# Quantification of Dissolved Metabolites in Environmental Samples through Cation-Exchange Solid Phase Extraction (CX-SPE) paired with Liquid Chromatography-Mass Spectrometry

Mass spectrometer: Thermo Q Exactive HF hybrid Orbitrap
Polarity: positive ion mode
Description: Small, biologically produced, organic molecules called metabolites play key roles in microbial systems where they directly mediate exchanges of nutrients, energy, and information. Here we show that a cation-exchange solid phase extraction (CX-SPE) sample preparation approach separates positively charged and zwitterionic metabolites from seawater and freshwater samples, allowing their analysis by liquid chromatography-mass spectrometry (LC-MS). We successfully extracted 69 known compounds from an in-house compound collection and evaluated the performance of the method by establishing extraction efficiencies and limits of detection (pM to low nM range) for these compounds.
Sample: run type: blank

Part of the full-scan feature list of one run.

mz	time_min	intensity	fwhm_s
362.023	9.34	2.7e4	16
430.024	9.34	2.3e4	23
245.079	9.34	2.2e4	87
714.211	9.34	2.1e4	4
246.116	9.34	2.0e4	9
489.129	9.34	2.0e4	8
463.136	9.34	1.9e4	14
227.758	9.36	2.2e4	16
403.234	9.36	1.9e4	8
379.592	9.36	1.8e4	7
107.050	9.37	1.7e5	13
176.071	9.37	5.5e4	15
224.100	9.37	2.4e4	36
405.200	9.39	1.4e5	133
474.145	9.39	6.7e4	24
143.082	9.40	1.7e5	5
202.109	9.40	1.7e5	6
182.129	9.40	1.7e5	6
148.087	9.40	1.7e5	5
138.066	9.40	1.6e5	5
207.124	9.40	1.6e5	4
146.093	9.40	1.5e5	4
123.092	9.40	1.5e5	7
198.124	9.40	1.5e5	16
185.140	9.40	1.4e5	3
157.097	9.40	1.4e5	5
141.114	9.40	1.4e5	4
180.113	9.40	1.3e5	5
144.077	9.40	1.3e5	5
205.109	9.40	1.2e5	3
164.118	9.40	1.2e5	5
206.104	9.40	1.2e5	6
153.102	9.40	1.2e5	4
204.125	9.40	1.1e5	5
159.113	9.40	1.1e5	6
197.104	9.40	1.1e5	4
232.119	9.40	1.1e5	5
176.093	9.40	1.1e5	4
96.045	9.40	1.0e5	16
134.072	9.40	1.0e5	5
216.125	9.40	9.7e4	7
162.103	9.40	9.7e4	5
141.066	9.40	9.3e4	6
188.093	9.40	9.1e4	5
123.056	9.40	8.6e4	8
107.061	9.40	8.3e4	8
239.150	9.40	8.1e4	7
155.082	9.40	8.1e4	9
226.123	9.40	8.0e4	22
246.135	9.40	8.0e4	6
319.055	9.40	7.6e4	6
169.097	9.40	7.2e4	7
121.076	9.40	6.8e4	5
245.114	9.40	6.7e4	7
273.147	9.40	5.8e4	8
215.103	9.40	4.5e4	10
198.149	9.40	4.3e4	17
68.050	9.40	3.7e4	7
245.150	9.40	3.6e4	7
226.108	9.40	3.6e4	8
71.061	9.42	1.6e5	7
100.051	9.42	1.4e5	5
158.093	9.42	1.4e5	6
153.077	9.42	1.3e5	4
180.109	9.42	1.3e5	4
69.045	9.42	1.2e5	12
160.108	9.42	1.1e5	5
108.056	9.42	1.0e5	5
96.056	9.42	9.6e4	13
183.088	9.42	8.7e4	4
195.088	9.42	8.2e4	7
189.114	9.42	7.5e4	8
187.098	9.42	6.9e4	4
174.088	9.42	5.6e4	7
88.051	9.42	5.2e4	16
76.076	9.42	5.1e4	6
200.103	9.42	5.0e4	13
91.051	9.42	4.4e4	295
161.092	9.42	4.1e4	12
173.092	9.42	3.9e4	9
82.066	9.42	3.6e4	7
175.108	9.42	2.8e4	15
178.058	9.43	2.8e4	215
133.062	9.43	2.6e4	17
294.033	9.45	8.7e4	22
503.124	9.46	1.5e5	22
111.067	9.46	6.3e4	382
82.946	9.48	4.5e4	8
69.071	9.48	3.4e4	22
244.118	9.48	2.3e4	12
281.150	9.48	2.2e4	17
106.053	9.49	6.1e4	21
349.995	9.49	5.0e4	10
227.175	9.49	4.6e4	19
118.117	9.49	2.9e4	13
95.050	9.49	2.4e4	58
563.080	9.49	2.4e4	15
397.580	9.49	2.2e4	6
102.055	9.49	2.1e4	13
124.040	9.49	2.0e4	24
